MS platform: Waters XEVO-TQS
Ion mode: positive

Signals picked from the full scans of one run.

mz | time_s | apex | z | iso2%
120.022 | 93 | 1.8e6 | - | -
82.131 | 94 | 2.2e6 | - | -
179.418 | 94 | 2.1e6 | - | -
72.146 | 94 | 2.1e6 | - | -
195.804 | 94 | 1.8e6 | - | -
116.501 | 95 | 2.9e6 | - | -
157.977 | 95 | 2.8e6 | - | -
121.814 | 95 | 2.5e6 | - | -
119.702 | 95 | 2.4e6 | - | -
123.094 | 95 | 2.3e6 | - | -
197.084 | 95 | 2.1e6 | - | -
119.638 | 95 | 1.7e6 | - | -
107.861 | 95 | 1.5e6 | - | -
122.774 | 96 | 2.4e6 | - | -
119.894 | 96 | 2.2e6 | - | -
195.996 | 97 | 3.6e6 | - | -
132.759 | 97 | 2.8e6 | - | -
68.177 | 97 | 2.5e6 | - | -
196.764 | 97 | 2.3e6 | - | -
67.921 | 97 | 2.3e6 | - | -
140.311 | 98 | 2.1e6 | - | -
157.785 | 98 | 2.0e6 | - | -
176.858 | 99 | 2.6e6 | - | -
149.208 | 99 | 2.5e6 | - | -
56.593 | 99 | 2.4e6 | - | -
108.117 | 99 | 2.1e6 | - | -
157.593 | 99 | 1.5e6 | - | -
180.570 | 100 | 2.6e6 | - | -
219.294 | 100 | 1.6e6 | - | -
197.148 | 100 | 1.6e6 | - | -
279.906 | 101 | 3.1e6 | - | -
56.529 | 101 | 2.3e6 | - | -
195.868 | 101 | 1.9e6 | - | -
133.015 | 101 | 1.6e6 | - | -
161.433 | 101 | 1.5e6 | - | -
138.007 | 102 | 2.2e6 | - | -
148.632 | 103 | 2.6e6 | - | -
67.729 | 103 | 2.4e6 | - | -
71.634 | 103 | 2.2e6 | - | -
279.970 | 103 | 1.9e6 | - | -
122.902 | 103 | 1.7e6 | - | -
158.105 | 103 | 1.6e6 | - | -
109.589 | 104 | 2.7e6 | - | -
118.485 | 104 | 2.5e6 | - | -
119.894 | 104 | 2.5e6 | - | -
197.020 | 104 | 2.4e6 | - | -
196.828 | 104 | 2.4e6 | - | -
132.503 | 104 | 1.7e6 | - | -
84.115 | 105 | 2.4e6 | - | -
112.149 | 105 | 2.3e6 | - | -
72.082 | 105 | 2.3e6 | - | -
73.810 | 105 | 2.2e6 | - | -
153.112 | 105 | 1.8e6 | - | -
81.875 | 105 | 1.8e6 | - | -
70.930 | 105 | 1.7e6 | - | -
71.698 | 105 | 1.7e6 | - | -
95.508 | 105 | 1.7e6 | - | -
107.093 | 105 | 1.5e6 | - | -
120.150 | 106 | 3.1e6 | - | -
82.195 | 106 | 1.9e6 | - | -
122.198 | 106 | 1.9e6 | - | -
71.122 | 106 | 1.8e6 | - | -
60.369 | 106 | 1.6e6 | - | -
136.407 | 107 | 2.7e6 | - | -
81.555 | 107 | 2.3e6 | - | -
279.842 | 107 | 2.1e6 | - | -
177.754 | 107 | 1.4e6 | - | -
148.504 | 108 | 2.7e6 | - | -
82.003 | 108 | 2.1e6 | - | -
152.728 | 108 | 1.9e6 | - | -
112.277 | 108 | 1.7e6 | - | -
177.690 | 108 | 1.7e6 | - | -
71.762 | 108 | 1.7e6 | - | -
195.676 | 108 | 1.7e6 | - | -
125.334 | 109 | 4.4e6 | - | -
149.080 | 109 | 2.8e6 | - | -
68.113 | 109 | 2.4e6 | - | -
137.751 | 109 | 2.3e6 | - | -
196.124 | 109 | 2.1e6 | - | -
119.958 | 109 | 1.9e6 | - | -
137.495 | 109 | 1.9e6 | - | -
157.721 | 109 | 1.8e6 | - | -
132.823 | 109 | 1.8e6 | - | -
132.439 | 109 | 1.5e6 | - | -
176.602 | 110 | 4.0e6 | - | -
71.570 | 110 | 2.6e6 | - | -
137.879 | 110 | 1.6e6 | - | -
218.654 | 110 | 1.5e6 | - | -
67.985 | 111 | 2.3e6 | - | -
138.135 | 112 | 2.7e6 | - | -
83.667 | 112 | 2.1e6 | - | -
72.018 | 112 | 2.1e6 | - | -
96.468 | 112 | 1.7e6 | - | -
133.015 | 113 | 2.6e6 | - | -
97.300 | 113 | 2.3e6 | - | -
164.953 | 113 | 2.1e6 | - | -
60.945 | 113 | 1.9e6 | - | -
114.069 | 113 | 1.9e6 | - | -
73.874 | 113 | 1.9e6 | - | -
110.357 | 113 | 1.7e6 | - | -
